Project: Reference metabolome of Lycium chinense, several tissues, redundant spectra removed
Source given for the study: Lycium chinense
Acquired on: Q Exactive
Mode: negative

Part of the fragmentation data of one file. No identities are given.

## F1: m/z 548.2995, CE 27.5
{"peaks": [[59.014,294],[61.988,44],[78.959,402],[80.965,64],[96.960,21],[140.012,34],[152.996,70],[168.043,47],[196.038,52],[224.069,114],[242.080,31],[249.186,1000],[250.189,65],[333.243,368],[334.247,31],[351.254,174],[352.257,20],[474.262,782],[475.266,68],[548.298,201]]}

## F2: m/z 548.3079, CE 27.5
{"peaks": [[61.988,1000],[78.959,39],[79.957,25],[80.965,122],[94.981,26],[96.960,42],[152.996,55],[225.008,26],[277.182,25],[295.192,27],[485.313,41]]}

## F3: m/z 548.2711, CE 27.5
{"peaks": [[61.988,1000]]}

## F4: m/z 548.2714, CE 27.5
{"peaks": [[61.988,1000]]}

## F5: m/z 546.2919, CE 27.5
{"peaks": [[61.988,1000],[69.233,21]]}

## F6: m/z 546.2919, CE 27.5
{"peaks": [[61.988,1000]]}

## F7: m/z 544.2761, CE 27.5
{"peaks": [[59.014,39],[61.988,1000],[71.014,54],[101.024,50],[113.025,44],[432.941,36],[463.267,49],[466.933,44],[481.280,268],[482.281,52]]}

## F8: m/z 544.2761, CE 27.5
{"peaks": [[61.988,1000],[481.281,75]]}

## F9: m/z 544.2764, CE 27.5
{"peaks": [[59.014,41],[61.988,1000],[69.997,35]]}

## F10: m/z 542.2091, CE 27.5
{"peaks": [[59.014,47],[61.988,1000],[71.014,45],[80.965,177],[85.030,41],[94.981,33],[101.025,31],[128.035,34],[164.988,29],[173.046,43],[181.124,40],[191.056,38],[199.134,29],[207.102,64],[225.007,37],[225.113,82],[243.122,51],[280.135,45],[324.124,74],[351.049,47],[479.212,350],[480.216,38]]}

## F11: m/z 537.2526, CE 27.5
{"peaks": [[79.957,26],[96.960,1000],[537.253,361]]}

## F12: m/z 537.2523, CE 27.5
{"peaks": [[61.988,34],[79.957,25],[96.960,1000],[537.252,464]]}

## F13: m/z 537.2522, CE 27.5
{"peaks": [[79.957,28],[96.960,1000],[98.956,24],[209.118,24],[537.253,324]]}

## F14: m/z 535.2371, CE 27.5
{"peaks": [[79.957,21],[96.960,1000],[152.996,35]]}

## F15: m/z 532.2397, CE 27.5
{"peaks": [[61.988,1000]]}

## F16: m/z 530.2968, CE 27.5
{"peaks": [[61.988,1000],[69.527,37]]}

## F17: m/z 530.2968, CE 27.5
{"peaks": [[61.988,1000]]}

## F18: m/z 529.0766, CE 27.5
{"peaks": [[59.014,28],[61.988,90],[71.014,34],[78.959,25],[85.030,20],[93.035,46],[96.960,53],[96.970,27],[101.024,21],[163.994,31],[164.018,24],[165.002,57],[173.045,241],[177.997,76],[191.005,72],[191.056,32],[192.012,387],[248.039,1000],[249.041,51],[292.029,624],[293.032,37],[466.079,84]]}

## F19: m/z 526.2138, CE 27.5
{"peaks": [[61.988,1000],[96.960,24],[96.970,26]]}

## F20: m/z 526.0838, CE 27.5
{"peaks": [[59.014,29],[61.988,536],[85.868,20],[107.013,21],[121.030,42],[151.004,77],[163.003,25],[178.998,28],[243.030,69],[255.030,166],[271.025,459],[272.029,31],[300.028,875],[301.035,318],[302.037,22],[463.088,1000],[464.091,83]]}

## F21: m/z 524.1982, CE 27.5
{"peaks": [[61.988,1000]]}

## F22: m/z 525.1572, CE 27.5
{"peaks": [[61.988,1000]]}

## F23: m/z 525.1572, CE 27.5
{"peaks": [[61.988,1000]]}

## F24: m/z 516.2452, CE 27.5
{"peaks": [[61.988,1000]]}

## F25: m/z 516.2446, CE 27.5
{"peaks": [[61.988,1000]]}

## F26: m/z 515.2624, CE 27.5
{"peaks": [[59.014,890],[61.988,23],[78.919,21],[78.959,157],[152.996,193],[171.006,43],[197.191,184],[201.962,20],[203.960,20],[225.222,63],[227.202,202],[245.043,236],[249.187,21],[269.212,57],[287.223,1000],[288.227,55],[515.263,344]]}

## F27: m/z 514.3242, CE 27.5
{"peaks": [[61.988,1000]]}

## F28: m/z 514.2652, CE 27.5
{"peaks": [[59.014,97],[61.988,1000],[71.014,42],[80.917,96],[89.025,25],[201.945,104]]}

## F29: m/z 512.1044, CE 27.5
{"peaks": [[61.988,1000]]}

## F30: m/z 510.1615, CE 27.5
{"peaks": [[61.988,1000]]}

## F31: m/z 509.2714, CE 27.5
{"peaks": [[61.988,1000]]}

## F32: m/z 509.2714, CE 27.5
{"peaks": [[59.014,60],[61.988,1000]]}

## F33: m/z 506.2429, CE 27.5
{"peaks": [[61.988,1000],[85.941,473],[96.960,595],[150.987,546]]}

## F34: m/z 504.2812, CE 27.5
{"peaks": [[61.988,1000],[78.959,36],[279.233,46]]}

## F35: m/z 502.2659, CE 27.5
{"peaks": [[61.988,1000]]}

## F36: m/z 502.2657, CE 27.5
{"peaks": [[61.988,1000]]}

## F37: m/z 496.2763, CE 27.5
{"peaks": [[61.988,1000],[433.280,110]]}

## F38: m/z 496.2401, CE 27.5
{"peaks": [[61.988,1000]]}

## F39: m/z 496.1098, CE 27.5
{"peaks": [[61.988,1000]]}

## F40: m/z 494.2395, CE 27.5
{"peaks": [[61.988,1000],[78.959,28],[145.029,53],[152.996,23],[431.244,39]]}

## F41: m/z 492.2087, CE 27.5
{"peaks": [[59.014,25],[61.988,1000]]}

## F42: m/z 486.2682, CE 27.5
{"peaks": [[88.040,537],[147.081,28],[163.113,35],[187.113,27],[309.222,24],[337.217,1000],[338.220,110],[486.268,106]]}

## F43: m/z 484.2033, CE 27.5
{"peaks": [[59.014,26],[61.988,1000],[113.061,23]]}

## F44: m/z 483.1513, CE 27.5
{"peaks": [[59.014,20],[61.988,87],[78.959,575],[79.957,29],[93.035,20],[96.960,1000],[96.970,977],[119.050,24],[163.040,24],[164.043,20],[191.057,57]]}

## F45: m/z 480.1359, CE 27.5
{"peaks": [[59.014,20],[61.988,1000],[71.014,20],[230.028,41],[262.054,110],[306.045,43]]}

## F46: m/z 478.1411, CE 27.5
{"peaks": [[61.988,1000],[135.921,72]]}

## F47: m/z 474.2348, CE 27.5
{"peaks": [[59.014,26],[61.988,999],[78.959,296],[140.012,59],[152.996,32],[196.038,139],[214.049,35],[277.217,1000],[278.221,86]]}

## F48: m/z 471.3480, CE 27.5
{"peaks": [[59.014,14],[61.988,5],[69.188,27],[471.348,1000]]}

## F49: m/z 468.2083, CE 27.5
{"peaks": [[59.014,34],[61.988,1000],[71.014,35],[71.050,30],[78.959,80],[93.035,78],[108.022,24],[114.056,24],[152.012,34],[152.996,93],[164.035,23],[167.035,53],[171.006,35],[173.045,115],[179.108,26],[191.056,149],[192.060,52],[197.118,34],[227.140,35],[241.108,90],[245.043,110],[450.148,29]]}

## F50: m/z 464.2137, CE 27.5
{"peaks": [[59.014,64],[61.988,1000],[71.014,30],[78.959,60],[101.024,20],[401.217,86]]}

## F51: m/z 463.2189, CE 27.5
{"peaks": [[59.014,79],[61.988,31],[71.014,48],[85.030,24],[89.025,38],[101.024,50],[165.129,78],[183.139,1000],[184.142,57],[227.071,77],[227.129,122],[253.093,57],[257.118,60],[301.108,58],[463.216,539]]}

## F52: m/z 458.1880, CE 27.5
{"peaks": [[59.014,25],[61.988,1000]]}

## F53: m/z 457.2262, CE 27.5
{"peaks": [[99.926,60],[100.934,58],[115.921,1000],[116.921,51],[116.929,65],[172.955,52],[457.226,41]]}

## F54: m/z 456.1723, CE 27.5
{"peaks": [[59.014,34],[61.988,1000],[152.012,22],[167.035,30]]}

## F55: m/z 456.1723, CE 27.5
{"peaks": [[61.988,1000]]}

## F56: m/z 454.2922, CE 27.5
{"peaks": [[61.988,1000]]}

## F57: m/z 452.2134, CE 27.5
{"peaks": [[59.014,47],[61.988,1000]]}

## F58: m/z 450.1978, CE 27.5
{"peaks": [[59.014,31],[61.988,1000]]}

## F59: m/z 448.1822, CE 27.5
{"peaks": [[59.014,138],[61.988,1000]]}

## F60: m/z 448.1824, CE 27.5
{"peaks": [[59.014,93],[61.988,1000]]}

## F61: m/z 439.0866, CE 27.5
{"peaks": [[78.959,483],[96.960,184],[96.970,1000]]}

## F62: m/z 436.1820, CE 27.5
{"peaks": [[59.014,72],[61.988,1000],[71.014,24],[160.017,22],[340.080,31],[373.185,89]]}

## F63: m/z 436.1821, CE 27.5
{"peaks": [[59.014,83],[61.988,1000],[120.013,34],[200.138,26],[228.104,30],[272.093,23],[315.099,30]]}
